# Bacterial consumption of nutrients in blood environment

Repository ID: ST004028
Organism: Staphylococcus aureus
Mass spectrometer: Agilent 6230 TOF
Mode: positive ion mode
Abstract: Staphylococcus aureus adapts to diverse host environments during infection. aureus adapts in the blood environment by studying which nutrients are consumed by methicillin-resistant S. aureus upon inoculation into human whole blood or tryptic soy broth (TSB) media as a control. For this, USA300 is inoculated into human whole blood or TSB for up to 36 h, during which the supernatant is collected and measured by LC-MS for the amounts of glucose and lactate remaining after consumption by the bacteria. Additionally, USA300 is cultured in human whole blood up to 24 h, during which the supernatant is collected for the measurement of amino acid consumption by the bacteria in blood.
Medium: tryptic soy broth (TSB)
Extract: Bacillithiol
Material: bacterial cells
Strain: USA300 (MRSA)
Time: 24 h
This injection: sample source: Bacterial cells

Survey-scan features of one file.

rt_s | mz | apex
183 | 507.222 | 2.0e4
183 | 296.147 | 1.9e4
183 | 410.196 | 1.4e4
183 | 831.551 | 1.3e4
183 | 583.295 | 1.3e4
183 | 859.581 | 1.1e4
183 | 426.218 | 1.1e4
183 | 166.098 | 1.0e4
183 | 665.434 | 1.0e4
183 | 589.282 | 9.0e3
183 | 1090.425 | 8.5e3
183 | 403.213 | 8.2e3
183 | 299.064 | 7.8e3
183 | 588.552 | 6.4e3
183 | 562.271 | 6.1e3
183 | 651.411 | 5.9e3
183 | 478.216 | 5.9e3
183 | 361.164 | 5.8e3
184 | 537.539 | 4.0e4
184 | 581.354 | 2.5e4
184 | 273.167 | 1.9e4
184 | 399.246 | 1.6e4
184 | 169.094 | 1.6e4
184 | 411.189 | 1.1e4
184 | 339.210 | 1.1e4
184 | 348.208 | 8.2e3
184 | 1013.448 | 7.8e3
184 | 402.190 | 7.5e3
184 | 272.135 | 7.4e3
185 | 362.247 | 2.0e4
185 | 344.234 | 1.9e4
185 | 610.629 | 1.7e4
185 | 334.217 | 1.1e4
185 | 533.400 | 9.0e3
185 | 1133.446 | 8.8e3
185 | 369.103 | 8.7e3
185 | 320.203 | 8.4e3
185 | 441.235 | 7.1e3
186 | 736.545 | 2.9e4
186 | 881.371 | 2.7e4
186 | 542.257 | 8.1e3
186 | 388.256 | 7.2e3
186 | 524.382 | 6.8e3
187 | 793.321 | 3.2e4
187 | 294.214 | 2.7e4
187 | 423.234 | 1.4e4
187 | 546.405 | 8.3e3
187 | 638.659 | 6.9e3
188 | 225.103 | 2.0e4
188 | 1089.421 | 1.2e4
188 | 247.106 | 8.7e3
188 | 753.470 | 7.9e3
188 | 111.047 | 6.7e3
188 | 1134.450 | 6.6e3
188 | 415.147 | 6.1e3
188 | 412.169 | 6.1e3
189 | 284.179 | 6.4e3
189 | 293.184 | 6.3e3
190 | 749.297 | 2.4e4
190 | 926.402 | 1.1e4
190 | 310.206 | 9.8e3
190 | 883.384 | 8.6e3
190 | 298.186 | 7.4e3
190 | 553.515 | 6.1e3
190 | 325.328 | 5.9e3
191 | 767.484 | 2.5e4
191 | 253.100 | 1.1e4
191 | 257.171 | 1.0e4
191 | 315.181 | 7.3e3
191 | 391.292 | 6.8e3
191 | 244.144 | 6.0e3
191 | 270.110 | 5.8e3
191 | 425.195 | 5.8e3
192 | 838.351 | 1.6e4
192 | 1045.396 | 1.4e4
192 | 340.345 | 8.9e3
192 | 170.152 | 8.8e3
192 | 149.119 | 8.2e3
192 | 507.329 | 7.4e3
192 | 722.504 | 5.9e3
192 | 155.117 | 5.8e3
193 | 260.121 | 2.9e4
193 | 185.086 | 1.6e4
193 | 228.203 | 1.2e4
193 | 825.443 | 1.0e4
193 | 358.230 | 5.8e3
194 | 342.339 | 1.3e4
194 | 566.545 | 1.1e4
194 | 151.118 | 7.2e3
194 | 259.189 | 6.0e3
195 | 350.149 | 1.7e4
195 | 356.289 | 7.0e3
196 | 294.217 | 2.2e4
196 | 235.149 | 1.1e4
196 | 391.283 | 5.9e3
197 | 394.180 | 4.4e4
197 | 837.346 | 3.3e4
197 | 172.129 | 1.5e4
197 | 372.197 | 1.3e4
197 | 341.261 | 1.1e4
